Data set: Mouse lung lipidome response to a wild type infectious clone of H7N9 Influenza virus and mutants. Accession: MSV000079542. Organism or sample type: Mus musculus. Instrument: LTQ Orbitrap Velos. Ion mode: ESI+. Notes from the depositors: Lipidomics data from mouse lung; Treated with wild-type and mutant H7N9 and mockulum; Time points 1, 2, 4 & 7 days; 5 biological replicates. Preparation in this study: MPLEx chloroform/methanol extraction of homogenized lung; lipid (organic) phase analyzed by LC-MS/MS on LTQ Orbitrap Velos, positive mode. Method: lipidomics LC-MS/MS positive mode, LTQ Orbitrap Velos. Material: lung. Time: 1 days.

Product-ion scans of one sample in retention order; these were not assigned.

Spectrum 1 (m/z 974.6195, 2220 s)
peak_list = [(341.2414, 180), (427.3700, 180), (590.5569, 265), (629.3715, 221), (654.3861, 185), (690.2253, 414), (691.4202, 212), (695.5016, 256), (696.4906, 194), (715.3979, 173), (723.3419, 179), (742.7688, 427), (762.4551, 484), (789.6227, 338), (807.1250, 182), (813.7053, 214), (816.5289, 681), (828.6227, 245), (838.5594, 223), (847.3179, 190), (856.3837, 183), (865.5052, 279), (872.6611, 250), (887.4255, 999), (888.4918, 461), (889.3718, 470), (890.5856, 184), (915.3486, 399), (916.6377, 677), (938.6207, 492), (943.3411, 195), (944.4935, 305), (956.6996, 892), (957.5699, 308), (965.0288, 502), (965.9911, 231)]

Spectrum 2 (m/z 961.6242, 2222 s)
peak_list = [(440.1962, 152), (494.2149, 286), (540.4344, 257), (550.5140, 843), (568.4216, 485), (596.3671, 157), (623.3941, 188), (633.6399, 196), (643.4205, 159), (648.6932, 210), (652.5148, 152), (664.2718, 260), (680.3612, 142), (701.8071, 175), (735.6863, 175), (755.5312, 245), (764.7848, 195), (768.6432, 340), (776.6758, 391), (783.7971, 320), (786.7592, 486), (803.6633, 347), (814.4691, 167), (840.4996, 374), (857.7456, 201), (859.8676, 159), (861.7316, 195), (874.6150, 346), (879.6443, 166), (892.4508, 313), (901.6230, 298), (902.6066, 189), (903.5051, 903), (916.9155, 227), (929.7408, 157), (943.7336, 999)]

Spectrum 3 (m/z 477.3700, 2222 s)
peak_list = [(96.8861, 737), (191.0707, 909), (338.8660, 999), (466.7217, 851)]

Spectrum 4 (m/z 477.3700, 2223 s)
peak_list = [(125.1082, 32), (181.0448, 22), (184.7754, 24), (188.1767, 21), (211.1707, 23), (221.0479, 25), (225.0311, 23), (269.1234, 29), (308.0391, 20), (326.9559, 28), (341.2628, 62), (347.3012, 28), (348.2413, 22), (359.0555, 26), (361.3171, 38), (370.1806, 80), (389.4121, 47), (393.2292, 32), (396.2308, 23), (401.0446, 34), (403.2333, 64), (406.2410, 23), (414.2794, 52), (417.3399, 55), (419.3221, 29), (431.3151, 127), (432.3476, 999), (433.2476, 53), (441.4430, 63), (444.0461, 45), (459.3248, 567), (460.1784, 752), (460.9585, 47), (468.3409, 43)]

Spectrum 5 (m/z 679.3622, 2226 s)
peak_list = [(181.2202, 121), (184.0421, 175), (195.1025, 92), (337.3027, 95), (343.2319, 117), (353.2092, 124), (361.3181, 106), (363.1988, 114), (365.2353, 103), (431.4432, 92), (474.4194, 92), (487.4789, 101), (494.4630, 242), (505.3528, 161), (536.2193, 142), (549.1898, 97), (567.3923, 159), (574.9040, 119), (581.2903, 187), (602.5461, 110), (603.5750, 97), (615.6917, 183), (616.5883, 147), (619.6423, 392), (621.4083, 678), (622.0775, 114), (632.0347, 92), (633.5872, 135), (634.6322, 256), (637.4847, 109), (643.6366, 92), (645.4301, 105), (647.5395, 127), (660.9672, 608), (661.6414, 999), (662.4669, 724)]

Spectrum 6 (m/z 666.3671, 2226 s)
peak_list = [(223.0515, 47), (271.2053, 76), (279.1136, 89), (335.1760, 101), (433.1536, 58), (453.1216, 90), (509.1837, 415), (565.2470, 110), (621.3086, 999)]

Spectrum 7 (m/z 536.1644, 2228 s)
peak_list = [(147.0654, 48), (149.0448, 534), (167.0553, 103), (221.0838, 123), (223.0632, 94), (225.0428, 40), (239.0948, 53), (281.0511, 758), (299.0617, 999), (326.9654, 53), (341.0178, 101), (344.9759, 212), (355.0707, 22), (359.0281, 131), (415.0364, 459), (424.2120, 28), (503.1064, 27)]

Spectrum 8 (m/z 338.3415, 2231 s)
peak_list = [(97.0821, 54), (100.0103, 27), (101.0779, 30), (109.1426, 26), (114.0591, 44), (125.1197, 56), (135.0936, 47), (139.1632, 26), (149.1169, 47), (155.0907, 22), (156.1541, 26), (157.0750, 26), (165.0859, 23), (182.1995, 36), (184.1903, 25), (190.8947, 29), (205.1562, 28), (226.2380, 64), (228.9516, 22), (240.1177, 119), (247.2761, 40), (251.2017, 44), (254.2537, 43), (265.2675, 56), (266.2115, 22), (278.2899, 101), (279.1184, 55), (280.1700, 90), (280.9532, 32), (293.1591, 348), (294.1784, 23), (294.9850, 27), (302.3231, 44), (303.3364, 368), (320.2383, 230), (321.2527, 999)]

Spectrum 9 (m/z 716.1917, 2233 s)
peak_list = [(355.0876, 30), (356.9839, 23), (371.1241, 69), (415.0864, 30), (431.1537, 21), (489.1411, 34), (505.0667, 173), (531.3806, 32), (575.5737, 39), (579.2244, 37), (637.0735, 158), (639.2454, 26), (653.0928, 999), (653.8291, 60), (671.4313, 22), (697.6847, 42), (698.6008, 66), (699.5260, 35)]

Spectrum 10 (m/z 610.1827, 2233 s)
peak_list = [(147.0656, 49), (149.0447, 509), (167.0553, 101), (221.0838, 568), (225.0423, 72), (239.0946, 246), (266.9988, 182), (268.9776, 51), (281.0510, 356), (283.0326, 20), (283.2636, 28), (285.0095, 999), (299.0616, 382), (326.9644, 37), (339.0378, 23), (344.9761, 141), (355.0694, 939), (359.0261, 36), (400.9836, 247), (415.0378, 67), (418.9948, 160)]

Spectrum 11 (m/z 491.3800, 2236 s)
peak_list = [(137.1212, 52), (151.1003, 49), (164.9716, 51), (195.0664, 82), (239.1657, 48), (245.1520, 54), (279.2360, 77), (307.1811, 62), (308.3065, 48), (315.3495, 55), (317.1987, 54), (325.3088, 46), (331.1986, 53), (347.3535, 47), (351.2215, 57), (373.1359, 63), (375.1469, 55), (383.2733, 63), (385.3179, 70), (391.4785, 53), (402.0548, 91), (402.9803, 298), (404.1387, 102), (414.0601, 47), (420.2481, 49), (428.0168, 183), (429.4739, 58), (431.2285, 152), (433.2532, 232), (435.0212, 95), (445.4746, 55), (446.3094, 383), (455.6700, 147), (473.3369, 999), (474.4293, 148), (483.0664, 113)]

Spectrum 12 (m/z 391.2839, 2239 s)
peak_list = [(113.0838, 340), (148.9644, 999), (167.0146, 205), (260.1515, 37), (261.1153, 217), (279.1191, 956), (373.3441, 80)]

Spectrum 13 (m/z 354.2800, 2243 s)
peak_list = [(103.0602, 999), (175.0993, 752), (266.9539, 194), (309.1968, 49), (336.2521, 83), (337.2041, 384)]

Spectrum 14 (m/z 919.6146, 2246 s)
peak_list = [(207.9066, 177), (281.2032, 305), (285.2429, 174), (430.4559, 257), (450.3695, 270), (460.0364, 186), (511.4563, 170), (541.3750, 353), (550.7148, 197), (573.3564, 303), (592.5054, 227), (615.2648, 546), (634.3745, 277), (635.3033, 218), (643.8402, 220), (648.2416, 193), (658.3525, 175), (661.6082, 169), (703.7994, 384), (704.6104, 210), (734.7090, 315), (749.4540, 273), (757.6207, 680), (769.3938, 188), (770.6185, 327), (778.7577, 305), (779.5604, 197), (799.6715, 253), (802.4923, 197), (817.7430, 176), (832.7041, 433), (834.4904, 175), (845.6541, 547), (873.6378, 420), (884.1129, 287), (901.6893, 999)]

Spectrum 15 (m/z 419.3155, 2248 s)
peak_list = [(85.0780, 135), (113.1477, 48), (127.0889, 519), (141.0622, 69), (148.9670, 215), (261.1131, 132), (265.2595, 26), (273.7453, 21), (275.0957, 999), (275.8290, 26), (289.2027, 127), (293.1519, 178), (307.2808, 20), (401.3568, 92)]

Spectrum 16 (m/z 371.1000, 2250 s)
peak_list = [(116.9679, 381), (118.9836, 31), (159.0147, 26), (184.8556, 23), (192.8971, 28), (195.0357, 999), (266.9989, 29), (268.9495, 89), (285.0094, 162), (310.9964, 44), (329.0071, 21), (355.0685, 28)]

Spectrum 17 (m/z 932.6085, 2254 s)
peak_list = [(286.9418, 187), (313.2596, 151), (322.0916, 139), (463.3484, 171), (526.3802, 302), (560.9221, 125), (612.4494, 154), (627.6454, 762), (642.6991, 150), (648.3179, 245), (649.4790, 150), (672.5696, 597), (728.6228, 147), (750.4933, 177), (754.7106, 159), (770.5729, 173), (792.5720, 158), (802.8301, 170), (813.4064, 290), (814.5039, 141), (816.6600, 202), (832.7433, 142), (845.7159, 988), (847.5576, 548), (856.5525, 126), (866.4425, 227), (869.6379, 131), (870.5729, 501), (874.5675, 764), (888.5790, 195), (895.5461, 125), (896.6277, 747), (902.5511, 131), (914.6097, 999), (915.4636, 170), (916.1879, 167)]

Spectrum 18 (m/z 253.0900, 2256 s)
peak_list = [(127.1520, 23), (129.0931, 29), (151.1678, 48), (155.0952, 22), (163.1778, 44), (169.0381, 59), (171.2135, 22), (175.0495, 22), (177.0966, 33), (181.2148, 29), (191.1784, 38), (193.1467, 137), (195.0457, 624), (197.2243, 164), (207.2309, 267), (211.0206, 915), (211.9532, 36), (217.2609, 78), (235.1887, 999), (236.1545, 20)]

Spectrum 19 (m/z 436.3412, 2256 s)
peak_list = [(97.0645, 79), (98.9842, 558), (100.1121, 999), (149.0231, 494), (166.9143, 53), (210.9494, 111), (211.0734, 55), (253.2974, 62), (291.2879, 54), (324.2308, 113)]

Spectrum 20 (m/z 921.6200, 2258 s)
peak_list = [(297.3382, 276), (367.3182, 244), (419.3667, 264), (430.4365, 276), (522.6856, 372), (537.4574, 268), (559.6445, 264), (606.5208, 317), (620.6819, 404), (634.4993, 259), (670.5045, 282), (725.5546, 262), (736.8800, 283), (737.8344, 257), (753.3103, 243), (770.8676, 377), (778.4333, 243), (780.6953, 529), (800.7456, 234), (803.5098, 261), (809.5302, 428), (833.7415, 389), (834.6322, 463), (835.6970, 536), (837.8540, 264), (845.6823, 430), (847.5853, 375), (858.8486, 424), (859.9504, 518), (862.4576, 365), (863.4073, 277), (873.8115, 264), (875.8610, 227), (886.8633, 485), (888.0907, 277), (903.6210, 999)]

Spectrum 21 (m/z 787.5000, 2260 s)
peak_list = [(183.9459, 538), (185.0000, 60), (219.1007, 49), (249.1310, 54), (391.3188, 40), (437.2409, 38), (468.2869, 106), (499.4570, 50), (504.3320, 40), (524.2551, 303), (527.3608, 37), (545.2292, 58), (580.4669, 69), (597.4429, 37), (601.5623, 72), (602.5283, 999), (630.0372, 77), (646.5883, 129), (647.6703, 42), (655.5861, 53), (663.5516, 66), (671.4305, 47), (675.4590, 40), (689.7196, 49), (700.4575, 58), (713.5934, 232), (726.3483, 91), (727.7196, 156), (729.6173, 137), (742.5483, 153), (744.4773, 80), (751.5464, 91), (755.5988, 80), (757.4415, 36), (768.9401, 75), (769.5691, 799)]

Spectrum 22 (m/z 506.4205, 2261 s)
peak_list = [(123.0374, 56), (155.1746, 198), (251.1195, 26), (282.2274, 28), (283.0943, 26), (284.0669, 43), (307.1873, 32), (407.2683, 33), (408.3956, 44), (409.2829, 41), (414.4874, 31), (418.1295, 30), (419.3365, 64), (425.2438, 68), (443.2556, 113), (447.3045, 29), (448.9297, 30), (461.2658, 999), (463.3531, 39), (470.3753, 20), (488.4234, 206), (489.3598, 111), (490.1838, 70), (497.3612, 39)]

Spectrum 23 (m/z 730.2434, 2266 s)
peak_list = [(184.0337, 215), (207.1320, 92), (223.0026, 236), (281.0825, 152), (297.0665, 139), (315.1116, 36), (325.2696, 32), (355.0184, 529), (371.1062, 568), (409.2285, 35), (429.0999, 761), (445.1613, 999), (503.2543, 162), (519.2380, 138), (530.6769, 36), (545.5459, 174), (577.1698, 37), (588.5461, 50), (589.5630, 260), (614.2749, 61), (631.6029, 45), (632.6121, 82), (649.4542, 39), (651.3148, 58), (653.2432, 82), (657.5817, 50), (666.6348, 185), (667.3296, 664), (670.6486, 165), (672.3582, 68), (687.5663, 50), (698.4891, 50), (703.8452, 35), (712.4124, 359), (713.4592, 158), (721.7556, 36)]

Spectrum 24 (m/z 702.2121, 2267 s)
peak_list = [(184.0660, 283), (281.1176, 111), (297.0705, 152), (309.1779, 105), (314.6893, 119), (364.2131, 377), (365.1675, 215), (371.1376, 417), (385.7522, 107), (387.3421, 131), (429.1833, 179), (445.1852, 741), (458.4736, 122), (471.3620, 136), (503.3879, 202), (507.0366, 158), (517.4931, 420), (548.4467, 157), (561.5574, 212), (567.4935, 124), (614.4833, 275), (615.3878, 301), (632.6941, 215), (639.4156, 217), (640.5846, 104), (642.3160, 270), (644.4625, 261), (645.7354, 186), (651.1071, 125), (657.5704, 498), (667.2294, 572), (673.1093, 209), (680.6188, 117), (683.7104, 451), (684.6048, 999), (685.5643, 684)]

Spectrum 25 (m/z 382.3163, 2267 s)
peak_list = [(95.0860, 47), (103.0754, 999), (105.1064, 42), (136.0548, 44), (182.8909, 38), (199.1063, 46), (199.2403, 41), (210.8492, 39), (221.8739, 40), (224.7759, 41), (231.7652, 49), (239.1524, 43), (259.7318, 51), (268.3007, 41), (290.0633, 46), (382.3128, 141)]

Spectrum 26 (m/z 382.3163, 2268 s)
peak_list = [(102.9725, 999), (175.0706, 501), (220.2128, 29), (297.1503, 22), (319.2270, 21), (322.1431, 35), (324.2971, 34), (337.1248, 326), (346.2584, 26), (347.2449, 38), (364.3060, 290), (365.2998, 62)]

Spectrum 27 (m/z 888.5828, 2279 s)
peak_list = [(340.1096, 63), (371.1819, 65), (375.3290, 80), (455.4429, 401), (456.3703, 863), (465.4179, 68), (553.4067, 105), (575.2313, 112), (576.4110, 95), (584.2100, 137), (589.4966, 67), (624.0874, 103), (631.2213, 70), (703.6550, 999), (726.7114, 68), (732.7640, 66), (747.6024, 75), (757.5685, 108), (765.6305, 74), (790.9376, 68), (800.5541, 610), (801.6703, 987), (802.6024, 77), (814.5894, 202), (825.5021, 70), (828.0354, 96), (828.6968, 318), (829.5603, 239), (830.7073, 103), (845.6145, 83), (852.7832, 129), (853.7561, 66), (856.5884, 250), (857.6659, 406), (870.0750, 87), (870.6995, 709)]

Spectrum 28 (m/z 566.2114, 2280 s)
peak_list = [(164.1414, 160), (195.0971, 93), (282.0418, 107), (283.2687, 98), (295.2639, 89), (300.0951, 117), (355.0446, 93), (371.0743, 219), (372.0261, 880), (381.3900, 113), (408.4317, 116), (426.0957, 152), (429.0757, 341), (436.2451, 156), (449.8663, 103), (452.3650, 104), (454.2896, 94), (461.0186, 90), (463.4352, 132), (468.4190, 111), (478.0696, 105), (480.9499, 104), (485.3818, 205), (502.7782, 126), (503.3802, 480), (506.4889, 215), (507.4624, 107), (508.4357, 116), (510.2502, 129), (520.7305, 111), (521.4688, 615), (522.4252, 119), (530.4268, 108), (531.4678, 213), (548.1757, 999), (549.3744, 619)]

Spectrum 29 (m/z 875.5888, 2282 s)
peak_list = [(425.1843, 40), (456.4211, 50), (491.2834, 63), (519.2280, 50), (524.2939, 101), (525.4341, 53), (590.4352, 41), (591.2533, 57), (592.1922, 63), (619.3655, 61), (622.5610, 58), (623.4374, 55), (688.6718, 69), (689.6693, 79), (690.7366, 999), (691.7465, 46), (729.6022, 57), (742.5016, 61), (762.0518, 41), (770.5386, 128), (781.3928, 86), (787.3862, 105), (788.4827, 464), (789.5995, 419), (790.5897, 134), (811.8364, 45), (815.6725, 232), (816.4271, 45), (817.4484, 84), (830.5813, 205), (839.4983, 84), (840.5291, 50), (844.7772, 71), (857.5302, 557), (858.7198, 157), (868.7787, 41)]

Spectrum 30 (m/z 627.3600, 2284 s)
peak_list = [(194.9719, 161), (203.1796, 39), (269.1654, 63), (339.3413, 34), (341.3190, 999), (343.1895, 36), (395.2145, 30), (442.4236, 28), (541.7697, 23), (551.4120, 20), (553.4659, 20), (563.8708, 22), (564.5842, 51), (567.2557, 24), (569.3275, 46), (582.5166, 23), (591.3531, 22), (608.7942, 44), (609.5908, 145), (610.4213, 81)]

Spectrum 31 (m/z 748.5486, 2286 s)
peak_list = [(183.9892, 999), (364.3636, 69), (385.2588, 30), (478.4286, 32), (496.3949, 35), (563.4970, 91), (605.6891, 109), (607.4956, 55), (650.4724, 46), (688.6483, 24), (730.5564, 410), (731.5536, 45)]

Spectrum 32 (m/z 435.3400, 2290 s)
peak_list = [(98.9842, 999), (109.1014, 64), (114.1440, 20), (121.1034, 21), (123.1168, 44), (149.0230, 143), (150.0264, 109), (151.0290, 39), (208.9532, 60), (210.9494, 165), (211.0705, 21), (212.9465, 45), (289.8130, 22), (347.3901, 23), (367.0473, 23), (399.4287, 23), (417.3809, 25)]

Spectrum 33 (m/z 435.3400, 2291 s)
peak_list = [(86.1005, 245), (100.1311, 112), (127.0275, 577), (128.0987, 534), (129.1716, 177), (141.0891, 548), (142.1016, 500), (143.1529, 199), (150.0418, 102), (151.1727, 151), (263.2430, 80), (275.1180, 208), (276.2286, 504), (277.1666, 550), (289.3109, 117), (290.2002, 645), (291.1650, 695), (294.2899, 225), (295.1673, 303), (305.1787, 84), (307.2425, 74), (308.2656, 307), (309.1634, 408), (321.0028, 322), (322.1154, 91), (322.8963, 999), (324.9991, 420), (375.4048, 76), (376.1971, 93), (377.2533, 144), (379.2239, 103), (399.4508, 74), (417.3780, 935), (418.3855, 67), (426.0431, 101), (427.2941, 69)]

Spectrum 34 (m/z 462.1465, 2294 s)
peak_list = [(332.2243, 34), (399.2455, 70), (417.3373, 61), (443.3356, 34), (444.2752, 118), (445.1181, 999), (445.9784, 30)]

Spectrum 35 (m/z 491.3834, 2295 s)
peak_list = [(123.1107, 30), (151.0710, 30), (186.1134, 28), (193.1107, 46), (195.1375, 32), (271.1755, 37), (308.8527, 30), (323.3976, 27), (330.3435, 34), (337.3645, 32), (341.0733, 28), (359.2986, 41), (373.2493, 32), (386.3030, 40), (392.2833, 77), (401.0998, 89), (402.1545, 45), (403.1342, 323), (404.1269, 37), (410.2988, 79), (417.2598, 103), (419.4391, 41), (428.2553, 69), (429.3872, 40), (431.3826, 186), (432.7759, 83), (433.4497, 98), (434.6712, 45), (446.3016, 999), (447.4005, 66), (455.4034, 109), (459.4927, 31), (461.3158, 67), (473.3477, 649), (474.3625, 99), (483.3025, 99)]

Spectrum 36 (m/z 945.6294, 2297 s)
peak_list = [(219.0432, 683), (334.3677, 154), (362.2560, 792), (440.3284, 320), (468.1854, 284), (524.3184, 246), (552.3582, 554), (561.6819, 150), (592.3317, 875), (617.4957, 183), (628.2974, 149), (647.5759, 435), (648.4366, 241), (653.6815, 175), (658.5503, 328), (673.9290, 146), (681.8683, 140), (682.6398, 161), (714.4937, 420), (742.5331, 190), (770.5363, 896), (788.4978, 232), (798.4346, 214), (805.7118, 240), (819.6443, 138), (844.7479, 195), (845.7101, 176), (859.4324, 179), (869.3767, 214), (872.9011, 157), (885.6385, 211), (900.5507, 499), (901.5212, 333), (918.4591, 170), (927.6595, 999), (937.7806, 159)]

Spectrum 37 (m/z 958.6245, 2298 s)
peak_list = [(217.2570, 159), (285.9698, 213), (459.2325, 155), (509.1822, 131), (573.4194, 219), (612.3285, 124), (637.7900, 264), (655.3412, 119), (672.5653, 177), (693.1718, 303), (725.8423, 133), (740.6772, 313), (770.7656, 173), (782.3816, 245), (795.2568, 147), (800.6138, 778), (811.2410, 143), (812.4231, 201), (837.5797, 115), (840.7344, 205), (842.2386, 139), (846.4701, 171), (856.7080, 509), (859.2522, 182), (869.4822, 123), (870.4745, 267), (871.5225, 218), (873.6646, 187), (884.4390, 249), (898.4691, 317), (899.5607, 154), (900.5455, 443), (901.9731, 146), (904.5568, 161), (922.7405, 254), (940.6842, 999)]

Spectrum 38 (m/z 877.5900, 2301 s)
peak_list = [(287.0369, 120), (299.1394, 45), (523.3493, 57), (527.4574, 46), (539.4973, 49), (549.2334, 48), (574.2726, 52), (575.4532, 49), (577.6493, 66), (578.5376, 50), (579.5079, 56), (580.8549, 51), (594.3141, 69), (603.5392, 77), (605.9401, 118), (606.6156, 50), (607.4341, 65), (633.5095, 46), (671.5775, 45), (674.6514, 56), (692.7211, 165), (693.4847, 107), (747.2167, 66), (758.5658, 49), (772.7021, 126), (789.4816, 58), (790.4426, 660), (791.5703, 999), (792.6277, 410), (793.7142, 56), (817.4828, 136), (819.4371, 109), (832.5488, 115), (845.2815, 79), (859.5853, 614), (860.7322, 96)]

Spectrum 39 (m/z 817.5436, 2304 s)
peak_list = [(125.0001, 23), (133.1031, 22), (163.1118, 31), (176.9922, 30), (184.0730, 999), (185.0771, 130), (195.0025, 79), (219.1735, 56), (313.2728, 97), (349.2985, 22), (385.2705, 26), (415.2239, 62), (425.2657, 27), (433.2319, 226), (461.2023, 39), (463.2195, 47), (479.2126, 45), (481.2288, 43), (487.2201, 67), (505.2312, 231), (509.2117, 22), (573.4844, 40), (600.5047, 80), (632.5681, 101), (636.6979, 21)]

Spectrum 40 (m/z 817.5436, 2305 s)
peak_list = [(184.0108, 177), (313.3358, 56), (415.2132, 43), (425.2493, 25), (433.3356, 175), (461.1987, 73), (462.2666, 35), (463.2516, 86), (464.2733, 38), (487.2177, 129), (505.2676, 259), (506.2014, 54), (563.2559, 33), (573.4871, 154), (576.2876, 165), (578.6324, 26), (599.5698, 70), (600.5014, 362), (601.3864, 28), (630.5660, 39), (631.7449, 139), (632.5453, 999), (633.3760, 23), (645.6191, 71), (676.6617, 67), (688.4916, 77), (736.6389, 43), (754.0435, 24), (754.7310, 52), (757.3418, 43), (758.2910, 28), (772.6069, 79), (782.2439, 22), (799.5272, 679), (800.4983, 148), (817.5446, 561)]
